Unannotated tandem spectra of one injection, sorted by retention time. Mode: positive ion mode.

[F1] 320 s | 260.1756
> 175.065: 100.0%
> 186.058: 29.1%
> 189.079: 25.8%
> 147.070: 21.1%
> 163.080: 17.4%
> 205.075: 16.9%
> 174.052: 16.0%
> 131.071: 14.6%
> 172.073: 14.1%
> 185.081: 12.7%

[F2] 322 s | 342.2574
> 159.068: 100.0%
> 324.225: 71.0%
> 172.080: 60.8%
> 158.064: 52.5%
> 186.090: 39.6%
> 173.086: 36.4%
> 162.056: 32.7%
> 189.077: 32.3%
> 188.075: 31.3%
> 160.074: 24.4%

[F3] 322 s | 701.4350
> 409.291: 100.0%
> 315.106: 81.1%
> 555.349: 45.6%
> 211.129: 30.0%
> 504.258: 24.1%
> 531.276: 20.7%
> 316.111: 20.5%
> 556.351: 18.4%
> 317.111: 15.3%
> 532.253: 15.3%

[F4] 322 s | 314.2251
> 175.062: 100.0%
> 188.066: 79.4%
> 186.057: 67.3%
> 159.066: 63.6%
> 147.067: 53.7%
> 312.220: 48.6%
> 189.078: 28.0%
> 212.077: 27.1%
> 172.073: 26.6%
> 202.082: 25.7%

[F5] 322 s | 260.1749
> 175.063: 100.0%
> 147.070: 49.3%
> 188.072: 38.7%
> 177.075: 20.3%
> 129.043: 17.9%
> 162.056: 15.5%
> 249.011: 14.5%
> 258.192: 14.5%
> 160.090: 14.0%
> 77.043: 11.1%

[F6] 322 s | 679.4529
> 171.136: 100.0%
> 153.128: 99.5%
> 199.169: 94.7%
> 181.158: 72.1%
> 163.149: 45.6%
> 135.114: 24.4%
> 275.110: 16.4%
> 182.160: 14.5%
> 293.116: 13.6%
> 200.169: 12.6%

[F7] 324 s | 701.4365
> 315.103: 100.0%
> 409.289: 77.7%
> 555.345: 35.8%
> 503.244: 27.7%
> 333.118: 27.4%
> 211.128: 21.6%
> 410.293: 19.5%
> 391.159: 9.2%
> 613.587: 6.9%
> 275.108: 6.8%

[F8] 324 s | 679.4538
> 153.128: 100.0%
> 199.169: 97.9%
> 171.139: 81.8%
> 181.160: 81.0%
> 163.149: 44.0%
> 135.118: 19.9%
> 239.093: 19.9%
> 293.122: 19.6%
> 182.163: 13.3%
> 171.064: 12.0%

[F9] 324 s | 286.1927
> 186.056: 100.0%
> 175.060: 66.4%
> 188.068: 16.6%
> 174.063: 16.4%
> 187.061: 15.0%
> 200.073: 11.6%
> 201.076: 10.2%
> 202.091: 7.6%
> 146.059: 7.4%
> 198.091: 6.7%

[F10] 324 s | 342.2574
> 175.064: 100.0%
> 159.066: 95.8%
> 172.075: 62.5%
> 230.112: 42.5%
> 185.077: 36.7%
> 173.076: 35.8%
> 339.257: 35.8%
> 324.235: 35.0%
> 188.080: 32.5%
> 198.088: 29.2%

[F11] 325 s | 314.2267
> 186.053: 100.0%
> 175.062: 94.8%
> 188.068: 51.8%
> 159.067: 33.1%
> 176.067: 30.8%
> 146.068: 26.7%
> 312.221: 24.4%
> 189.076: 23.8%
> 118.065: 20.9%
> 130.066: 20.3%

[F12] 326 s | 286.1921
> 186.056: 100.0%
> 175.065: 66.4%
> 188.070: 35.5%
> 146.058: 18.5%
> 147.069: 17.0%
> 200.070: 13.2%
> 202.088: 11.9%
> 174.058: 11.7%
> 158.056: 11.1%
> 104.047: 10.0%

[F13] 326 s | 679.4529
> 181.159: 100.0%
> 171.137: 99.0%
> 153.129: 98.6%
> 199.170: 85.5%
> 163.149: 48.5%
> 239.092: 36.6%
> 135.118: 21.3%
> 154.129: 17.1%
> 85.028: 13.8%
> 275.107: 11.8%

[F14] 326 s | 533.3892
> 153.128: 100.0%
> 161.135: 47.9%
> 137.132: 44.8%
> 181.155: 34.9%
> 135.115: 33.5%
> 171.137: 32.5%
> 163.151: 25.5%
> 179.145: 24.1%
> 199.169: 18.1%
> 172.139: 16.6%

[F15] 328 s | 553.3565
> 407.275: 100.0%
> 357.188: 77.2%
> 211.131: 73.7%
> 409.290: 16.3%
> 358.183: 14.8%
> 532.112: 12.7%
> 462.298: 12.1%
> 408.278: 10.9%
> 129.058: 10.4%
> 514.788: 10.4%

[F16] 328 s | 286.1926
> 186.057: 100.0%
> 175.064: 85.8%
> 188.070: 31.0%
> 200.069: 22.8%
> 174.057: 19.5%
> 187.059: 14.9%
> 176.074: 14.2%
> 189.079: 14.0%
> 146.062: 9.6%
> 147.070: 8.3%

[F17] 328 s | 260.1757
> 175.062: 100.0%
> 176.070: 45.7%
> 188.073: 39.7%
> 147.074: 37.1%
> 187.051: 37.1%
> 258.146: 31.9%
> 186.058: 25.9%
> 201.078: 23.3%
> 148.074: 19.0%
> 200.071: 17.2%

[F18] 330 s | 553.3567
> 357.192: 100.0%
> 211.132: 71.4%
> 407.273: 69.3%
> 409.296: 33.0%
> 408.283: 27.8%
> 212.131: 19.2%
> 129.058: 16.6%
> 187.060: 14.6%
> 169.060: 13.8%
> 239.163: 12.9%

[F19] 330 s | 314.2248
> 146.060: 100.0%
> 186.058: 85.7%
> 175.061: 66.9%
> 230.126: 29.2%
> 189.076: 28.6%
> 120.047: 26.6%
> 174.086: 22.1%
> 132.044: 21.4%
> 185.086: 20.8%
> 188.071: 20.8%

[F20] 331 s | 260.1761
> 175.061: 100.0%
> 146.059: 26.2%
> 147.060: 19.4%
> 156.100: 15.6%
> 188.067: 13.5%
> 186.063: 11.4%
> 258.146: 10.1%
> 133.057: 9.7%
> 158.098: 8.9%
> 176.068: 8.4%

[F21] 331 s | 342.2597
> 175.065: 100.0%
> 340.233: 54.7%
> 188.072: 54.0%
> 202.092: 51.3%
> 176.068: 43.2%
> 170.064: 23.6%
> 174.052: 21.6%
> 186.050: 21.6%
> 159.068: 20.3%
> 256.184: 18.9%

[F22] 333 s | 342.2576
> 340.234: 100.0%
> 145.050: 58.1%
> 189.083: 44.6%
> 198.089: 44.6%
> 159.068: 43.2%
> 186.051: 41.9%
> 144.077: 40.5%
> 184.094: 40.5%
> 188.071: 40.5%
> 270.142: 37.8%

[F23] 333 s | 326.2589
> 184.079: 100.0%
> 185.085: 68.3%
> 159.068: 57.1%
> 95.088: 47.8%
> 172.077: 44.1%
> 146.032: 37.9%
> 190.036: 31.7%
> 161.076: 23.0%
> 186.093: 23.0%
> 228.145: 22.4%

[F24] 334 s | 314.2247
> 188.072: 100.0%
> 175.061: 87.2%
> 147.068: 58.9%
> 186.052: 41.0%
> 146.060: 40.2%
> 176.076: 37.6%
> 201.073: 33.3%
> 232.119: 33.3%
> 184.080: 32.5%
> 189.071: 30.8%

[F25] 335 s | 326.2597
> 184.075: 100.0%
> 185.084: 79.2%
> 159.071: 51.2%
> 172.074: 46.4%
> 253.111: 26.8%
> 324.236: 26.8%
> 221.114: 25.0%
> 173.082: 22.6%
> 146.026: 21.4%
> 147.037: 21.4%

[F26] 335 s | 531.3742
> 153.128: 100.0%
> 161.133: 41.9%
> 137.134: 34.9%
> 179.144: 31.4%
> 135.118: 30.3%
> 171.139: 28.4%
> 154.131: 16.0%
> 199.173: 9.6%
> 162.137: 8.7%
> 163.146: 8.5%

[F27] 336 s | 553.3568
> 357.186: 100.0%
> 407.277: 92.9%
> 211.129: 89.4%
> 409.287: 43.4%
> 408.285: 27.5%
> 187.051: 18.1%
> 385.222: 13.0%
> 239.163: 10.4%
> 135.116: 9.6%
> 358.196: 9.4%

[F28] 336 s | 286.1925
> 175.062: 100.0%
> 186.056: 62.9%
> 188.072: 26.8%
> 187.060: 20.7%
> 146.064: 16.4%
> 174.054: 16.4%
> 201.077: 16.0%
> 147.067: 15.4%
> 200.075: 12.7%
> 91.055: 6.6%

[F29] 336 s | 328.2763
> 326.249: 100.0%
> 159.066: 32.2%
> 184.079: 25.8%
> 172.075: 24.8%
> 185.083: 17.4%
> 186.097: 11.3%
> 181.050: 8.1%
> 228.135: 8.1%
> 199.113: 7.4%
> 177.008: 6.9%

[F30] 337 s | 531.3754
> 153.128: 100.0%
> 181.160: 51.9%
> 171.140: 42.7%
> 137.131: 30.9%
> 161.134: 28.5%
> 199.170: 22.3%
> 135.118: 18.5%
> 155.144: 15.1%
> 95.086: 13.9%
> 163.147: 13.5%

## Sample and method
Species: Pseudomonas aeruginosa
Mass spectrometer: microTOF LC
Extract: ethyl acetate/methanol
Genotype: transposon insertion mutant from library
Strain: PA14
Project: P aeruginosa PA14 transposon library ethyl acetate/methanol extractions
